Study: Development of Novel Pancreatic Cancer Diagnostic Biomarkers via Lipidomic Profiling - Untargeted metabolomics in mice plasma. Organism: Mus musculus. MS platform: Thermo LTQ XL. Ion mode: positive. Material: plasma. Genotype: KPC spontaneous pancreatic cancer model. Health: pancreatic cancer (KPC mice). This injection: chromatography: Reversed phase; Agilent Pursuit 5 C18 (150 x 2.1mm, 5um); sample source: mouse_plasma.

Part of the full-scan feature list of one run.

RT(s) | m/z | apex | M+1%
16 | 152.946 | 3.8e5 | -
18 | 149.116 | 3.2e5 | -
33 | 149.116 | 3.3e5 | -
37 | 280.161 | 2.9e5 | -
45 | 152.946 | 3.1e5 | -
56 | 152.946 | 3.1e5 | -
58 | 280.161 | 3.0e5 | -
61 | 199.168 | 2.9e5 | -
62 | 149.116 | 3.0e5 | -
68 | 271.039 | 1.1e6 | -
68 | 132.076 | 9.8e5 | -
69 | 216.922 | 1.1e6 | -
69 | 104.106 | 9.5e5 | -
70 | 140.067 | 3.2e6 | -
71 | 203.051 | 2.3e7 | 7
71 | 219.025 | 2.5e6 | -
71 | 271.026 | 1.4e6 | -
71 | 225.033 | 1.3e6 | -
71 | 301.140 | 4.4e6 | -
71 | 226.950 | 2.6e6 | -
72 | 83.046 | 2.0e6 | -
72 | 281.171 | 1.9e6 | -
73 | 217.103 | 7.6e6 | -
73 | 261.129 | 3.2e6 | -
73 | 158.963 | 2.4e6 | -
73 | 118.086 | 1.8e6 | -
73 | 115.036 | 1.7e6 | -
73 | 90.976 | 1.5e6 | -
73 | 104.106 | 9.6e5 | -
75 | 270.976 | 1.5e6 | -
75 | 135.002 | 3.5e6 | -
75 | 157.083 | 1.8e6 | -
75 | 275.145 | 8.9e5 | -
76 | 231.119 | 7.7e5 | -
79 | 132.101 | 4.0e6 | -
79 | 289.160 | 1.2e6 | -
79 | 333.187 | 1.1e6 | -
79 | 245.135 | 1.1e6 | -
79 | 166.085 | 1.2e6 | -
79 | 179.063 | 8.2e5 | -
80 | 347.202 | 9.2e5 | -
80 | 273.065 | 8.8e5 | -
80 | 303.176 | 8.8e5 | -
82 | 251.084 | 9.4e5 | -
85 | 455.299 | 1.2e6 | -
88 | 275.081 | 7.8e5 | -
88 | 229.140 | 2.3e6 | -
89 | 207.158 | 3.1e6 | -
89 | 253.099 | 1.7e6 | -
90 | 359.202 | 1.4e6 | -
90 | 391.228 | 1.3e6 | -
94 | 267.115 | 4.0e6 | -
94 | 79.075 | 2.1e6 | -
94 | 301.099 | 1.9e6 | -
94 | 289.097 | 1.5e6 | -
95 | 168.047 | 1.2e7 | 9
95 | 421.315 | 9.2e5 | -
98 | 405.244 | 2.3e6 | -
98 | 373.218 | 2.0e6 | -
102 | 61.064 | 7.2e6 | -
102 | 376.258 | 7.4e7 | 23
102 | 399.243 | 2.1e6 | -
102 | 751.510 | 2.0e6 | -
102 | 436.315 | 7.9e5 | -
106 | 393.284 | 2.2e7 | 23
106 | 398.240 | 9.3e6 | -
109 | 421.315 | 9.4e5 | -
109 | 121.122 | 1.7e7 | 8
109 | 419.259 | 2.6e6 | -
109 | 373.218 | 1.4e6 | -
109 | 387.233 | 1.4e6 | -
109 | 449.347 | 8.8e5 | -
115 | 387.178 | 7.4e5 | -
115 | 357.223 | 7.3e5 | -
117 | 104.114 | 6.1e5 | -
118 | 135.101 | 1.2e6 | -
120 | 616.174 | 7.1e5 | -
121 | 419.259 | 7.1e5 | -
122 | 387.222 | 1.4e6 | -
122 | 103.111 | 9.6e6 | -
122 | 433.275 | 2.6e6 | -
122 | 401.249 | 7.5e5 | -
128 | 205.074 | 1.1e6 | -
128 | 414.234 | 9.0e5 | -
130 | 392.253 | 1.8e6 | -
130 | 145.016 | 1.3e6 | -
133 | 239.160 | 1.1e6 | -
134 | 260.236 | 2.6e6 | -
137 | 433.274 | 6.6e5 | -
137 | 199.168 | 6.3e5 | -
138 | 447.290 | 1.8e6 | -
138 | 401.249 | 1.0e6 | -
147 | 325.197 | 4.5e5 | -
152 | 289.292 | 3.9e5 | -
153 | 280.161 | 5.1e5 | -
154 | 157.083 | 6.8e5 | -
157 | 461.306 | 1.1e6 | -
157 | 415.264 | 5.5e5 | -
158 | 274.273 | 8.5e5 | -
158 | 235.168 | 6.2e5 | -
164 | 239.199 | 5.0e5 | -
168 | 288.288 | 6.1e6 | 17
172 | 282.174 | 9.0e5 | -
173 | 185.116 | 8.5e5 | -
174 | 259.189 | 1.1e7 | 16
174 | 281.171 | 6.7e6 | -
174 | 260.236 | 2.8e6 | -
177 | 301.140 | 7.6e6 | 16
177 | 279.158 | 7.2e6 | 16
177 | 205.084 | 1.8e6 | -
177 | 149.023 | 4.1e6 | -
183 | 393.309 | 4.3e7 | 25
183 | 200.200 | 1.0e6 | -
184 | 415.291 | 5.1e6 | 24
187 | 290.283 | 7.1e6 | 22
189 | 352.305 | 4.0e6 | -
190 | 349.234 | 2.0e6 | -
190 | 344.278 | 1.6e6 | -
196 | 309.202 | 5.5e7 | 17
196 | 199.168 | 4.8e7 | 13
196 | 287.221 | 2.6e7 | 17
196 | 304.247 | 2.3e7 | 17
196 | 325.176 | 3.6e6 | -
197 | 111.116 | 1.9e7 | 9
197 | 69.069 | 2.8e6 | -
203 | 329.257 | 8.9e5 | -
208 | 79.075 | 1.9e6 | -
208 | 135.101 | 9.4e5 | -
210 | 122.125 | 1.1e6 | -
210 | 205.085 | 9.7e5 | -
210 | 302.143 | 7.5e5 | -
210 | 468.306 | 6.8e5 | -
210 | 157.083 | 5.8e5 | -
212 | 590.486 | 1.1e6 | -
212 | 518.322 | 1.2e6 | -
214 | 351.321 | 9.2e5 | -
216 | 494.321 | 3.7e6 | 24
216 | 569.341 | 9.3e5 | -
221 | 228.231 | 2.2e6 | -
223 | 568.336 | 4.7e6 | 31
223 | 316.320 | 2.2e6 | -
224 | 566.319 | 7.5e5 | -
225 | 544.337 | 8.0e6 | 32
227 | 520.337 | 2.5e7 | 29
227 | 200.200 | 1.9e6 | -
228 | 542.318 | 2.5e6 | 26
230 | 288.267 | 6.9e5 | -
231 | 546.353 | 1.0e6 | -
232 | 518.319 | 1.0e6 | -
235 | 255.242 | 1.4e7 | 16
235 | 214.252 | 2.0e6 | -
235 | 301.139 | 1.9e6 | -
235 | 309.250 | 1.3e6 | -
235 | 281.171 | 9.8e5 | -
236 | 546.353 | 2.0e6 | -
236 | 522.352 | 4.1e6 | 24
239 | 496.337 | 4.6e7 | 25
240 | 991.667 | 8.0e5 | -
241 | 518.320 | 4.1e6 | -
242 | 355.282 | 6.9e6 | -
242 | 337.272 | 6.8e6 | 20
242 | 377.265 | 5.5e6 | -
242 | 280.262 | 1.5e6 | -
244 | 242.247 | 1.4e6 | -
245 | 522.352 | 1.8e7 | 27
245 | 544.335 | 2.1e6 | -
246 | 318.314 | 2.5e6 | -
246 | 231.250 | 1.3e6 | -
246 | 372.309 | 2.0e6 | -
248 | 269.257 | 3.9e6 | -
250 | 316.320 | 2.1e6 | -
251 | 256.262 | 2.2e7 | 18
253 | 313.272 | 2.0e6 | -
254 | 230.247 | 1.0e7 | 15
254 | 325.309 | 6.1e6 | -
254 | 283.262 | 2.4e6 | -
254 | 510.353 | 2.1e6 | -
255 | 365.301 | 3.9e6 | -
255 | 301.140 | 2.4e6 | -
256 | 282.278 | 2.9e7 | 19
256 | 304.260 | 4.9e6 | -
257 | 270.278 | 2.5e6 | -
257 | 228.231 | 3.5e7 | 15
257 | 339.288 | 6.6e6 | -
257 | 357.298 | 3.8e6 | -
258 | 379.280 | 8.5e6 | -
258 | 353.265 | 2.1e6 | -
263 | 337.281 | 2.6e7 | 19
263 | 651.572 | 2.0e6 | -
263 | 283.273 | 6.1e7 | 18
263 | 240.267 | 3.6e6 | -
263 | 353.255 | 1.7e6 | -
264 | 518.319 | 1.9e6 | -
265 | 546.351 | 8.8e6 | 27
265 | 524.368 | 2.1e7 | 28
265 | 356.293 | 1.3e6 | -
269 | 298.309 | 6.0e6 | 19
270 | 79.075 | 1.1e6 | -
271 | 242.247 | 6.4e6 | -
271 | 104.106 | 1.3e6 | -
272 | 228.195 | 2.6e6 | -
273 | 270.278 | 1.3e7 | 20
276 | 297.289 | 5.1e6 | -
277 | 371.100 | 5.6e6 | -
277 | 546.351 | 2.7e6 | -
278 | 413.264 | 2.1e7 | 26
278 | 351.297 | 4.1e6 | -
278 | 332.293 | 3.6e6 | -
278 | 284.293 | 1.6e7 | 19
278 | 306.275 | 5.7e6 | -
280 | 391.283 | 2.7e7 | 27
281 | 149.023 | 5.4e6 | -
281 | 279.158 | 3.7e6 | -
282 | 473.315 | 8.3e6 | -
282 | 371.314 | 1.3e7 | 23
282 | 310.309 | 3.7e6 | -
283 | 393.296 | 4.8e6 | -
283 | 358.309 | 3.0e6 | -
285 | 312.325 | 6.0e6 | -
285 | 298.309 | 2.7e6 | -
286 | 256.262 | 6.5e7 | 18
288 | 301.140 | 1.1e6 | -
290 | 104.106 | 1.4e6 | -
290 | 377.297 | 1.3e6 | -
291 | 311.304 | 7.0e7 | 21
291 | 365.312 | 9.9e6 | 21
291 | 268.299 | 4.2e6 | -
291 | 621.601 | 2.2e6 | -
292 | 381.286 | 2.0e6 | -
295 | 301.140 | 1.4e6 | -
295 | 271.281 | 1.1e6 | -
297 | 326.340 | 1.2e7 | 20
298 | 282.278 | 1.1e6 | -
299 | 280.262 | 1.6e6 | -
299 | 462.144 | 1.1e6 | -
300 | 445.117 | 1.1e6 | -
301 | 270.278 | 9.4e6 | 18
302 | 298.309 | 2.4e7 | 21
302 | 320.291 | 1.4e6 | -
304 | 312.325 | 2.3e6 | -
304 | 352.356 | 1.7e6 | -
304 | 340.356 | 1.1e6 | -
305 | 505.343 | 1.1e6 | -
307 | 179.063 | 2.9e6 | -
307 | 407.384 | 8.4e6 | 25
307 | 251.095 | 6.5e6 | -
310 | 323.233 | 4.5e6 | -
310 | 869.709 | 2.0e6 | -
310 | 98.984 | 2.9e6 | -
311 | 435.358 | 4.4e7 | 27
311 | 338.340 | 2.0e7 | 22
311 | 457.339 | 5.3e6 | -
311 | 360.322 | 2.8e6 | -
311 | 211.108 | 1.9e6 | -
315 | 340.356 | 9.8e6 | 23
315 | 366.321 | 3.2e6 | -
316 | 149.023 | 1.7e6 | -
317 | 284.293 | 8.5e7 | 19
317 | 391.282 | 2.0e6 | -
318 | 421.323 | 5.1e6 | -
318 | 405.328 | 2.1e6 | -
318 | 259.189 | 1.8e6 | -
319 | 279.158 | 2.0e6 | -
319 | 301.140 | 1.8e6 | -
322 | 298.309 | 2.8e6 | -
322 | 340.320 | 1.1e6 | -
323 | 281.171 | 9.1e5 | -
326 | 400.340 | 1.7e6 | -
330 | 242.283 | 6.0e6 | -
331 | 447.342 | 1.7e7 | 28
331 | 463.316 | 3.3e6 | -
332 | 425.360 | 4.8e7 | 28
332 | 308.293 | 2.4e6 | -
335 | 281.210 | 4.0e6 | -
335 | 313.236 | 1.6e6 | -
335 | 155.069 | 1.2e6 | -
335 | 683.634 | 1.1e6 | -
337 | 682.631 | 2.2e6 | -
348 | 258.278 | 5.2e7 | 18
348 | 259.189 | 1.3e6 | -
348 | 149.023 | 1.0e6 | -
348 | 322.309 | 9.1e5 | -
349 | 442.352 | 7.2e6 | -
351 | 301.140 | 2.4e6 | -
351 | 443.356 | 1.8e6 | -
351 | 279.158 | 1.7e6 | -
351 | 312.325 | 1.5e6 | -
351 | 391.282 | 9.4e5 | -
351 | 426.356 | 9.0e5 | -
354 | 701.557 | 9.0e5 | -
354 | 157.083 | 5.6e5 | -
361 | 780.550 | 4.6e5 | -
362 | 256.262 | 4.6e5 | -
363 | 284.293 | 6.5e5 | -
364 | 79.075 | 7.6e5 | -
364 | 135.101 | 4.4e5 | -
365 | 368.350 | 7.8e5 | -
365 | 195.035 | 4.7e5 | -
366 | 209.051 | 5.3e5 | -
368 | 756.550 | 1.5e6 | 45
370 | 806.566 | 6.2e5 | -
373 | 424.449 | 9.5e5 | -
375 | 104.106 | 7.2e5 | -
378 | 782.566 | 2.2e6 | 43
379 | 663.450 | 7.2e6 | 45
380 | 685.432 | 8.9e5 | -
380 | 115.277 | 6.2e5 | -
380 | 757.554 | 5.9e5 | -
381 | 703.571 | 3.1e6 | 40
381 | 379.352 | 1.2e7 | 22
384 | 806.565 | 2.4e6 | 52
388 | 209.050 | 1.9e5 | -
391 | 782.566 | 2.2e6 | 47
391 | 804.548 | 1.7e5 | -
392 | 279.157 | 1.4e5 | -
394 | 808.581 | 2.5e5 | -
395 | 115.270 | 2.3e5 | -
400 | 760.572 | 2.7e5 | -
401 | 115.267 | 1.7e5 | -
407 | 780.548 | 2.6e5 | -
407 | 185.092 | 2.0e5 | -
407 | 195.035 | 1.9e5 | -
409 | 259.189 | 4.0e5 | -
409 | 135.101 | 2.9e5 | -
411 | 209.050 | 2.9e5 | -
412 | 115.253 | 3.1e5 | -
414 | 452.480 | 1.2e6 | -
417 | 369.349 | 1.3e7 | 30
417 | 785.585 | 9.2e5 | -
418 | 810.597 | 4.9e5 | -
419 | 758.565 | 3.6e6 | 44
419 | 784.581 | 1.8e6 | -
419 | 782.566 | 7.6e5 | -
420 | 149.022 | 5.2e5 | -
421 | 301.139 | 8.0e5 | -
421 | 768.587 | 3.8e5 | -
422 | 104.106 | 5.8e5 | -
422 | 391.282 | 4.4e5 | -
422 | 281.171 | 4.2e5 | -
423 | 272.293 | 1.3e6 | -
423 | 259.281 | 7.8e5 | -
423 | 279.157 | 7.5e5 | -
423 | 772.582 | 5.2e5 | -
426 | 734.566 | 5.1e5 | -
427 | 834.596 | 6.2e5 | 60
430 | 760.582 | 2.3e6 | -
432 | 761.585 | 1.0e6 | 25
436 | 185.092 | 3.2e5 | -
436 | 143.045 | 2.2e5 | -
438 | 810.596 | 1.5e6 | 49
438 | 383.365 | 2.5e5 | -
440 | 149.022 | 2.1e5 | -
442 | 115.014 | 1.4e5 | -
443 | 143.045 | 2.6e5 | -
446 | 786.596 | 2.4e6 | -
446 | 788.603 | 2.7e5 | -
448 | 145.886 | 2.4e5 | -
449 | 787.600 | 1.0e6 | -
450 | 808.579 | 2.8e5 | -
452 | 421.399 | 4.6e5 | -
452 | 259.189 | 4.1e5 | -
456 | 104.106 | 4.1e5 | -
459 | 391.282 | 2.8e5 | -
459 | 259.199 | 6.3e5 | -
459 | 185.092 | 3.0e5 | -
461 | 259.189 | 6.4e5 | -
461 | 157.082 | 3.2e5 | -
464 | 480.511 | 5.8e6 | 33
465 | 812.612 | 4.0e5 | -
472 | 104.106 | 6.4e5 | -
474 | 259.189 | 9.7e5 | -
476 | 135.101 | 4.2e5 | -
477 | 270.314 | 7.6e6 | 20
478 | 143.045 | 5.6e5 | -
482 | 494.527 | 7.5e5 | -
484 | 104.106 | 5.5e5 | -
489 | 788.614 | 7.5e5 | -
491 | 789.617 | 3.8e5 | -
493 | 143.045 | 4.3e5 | -
497 | 79.075 | 4.9e5 | -
500 | 259.281 | 9.0e5 | -
500 | 461.354 | 5.6e5 | -
504 | 302.143 | 4.3e5 | -
505 | 286.309 | 3.5e7 | 20
507 | 259.270 | 9.4e5 | -
509 | 104.106 | 6.1e5 | -
510 | 302.143 | 4.5e5 | -
511 | 143.045 | 5.6e5 | -
520 | 647.456 | 1.5e6 | -
521 | 648.459 | 7.2e5 | -
525 | 508.542 | 6.6e6 | 36
529 | 104.106 | 6.6e5 | -
534 | 259.281 | 1.1e6 | -
536 | 259.203 | 1.4e6 | -
538 | 258.278 | 7.0e6 | -
538 | 302.143 | 6.7e5 | -
539 | 272.293 | 7.1e5 | -
542 | 463.445 | 1.8e7 | 27
548 | 104.106 | 6.6e5 | -
550 | 813.680 | 7.7e5 | -
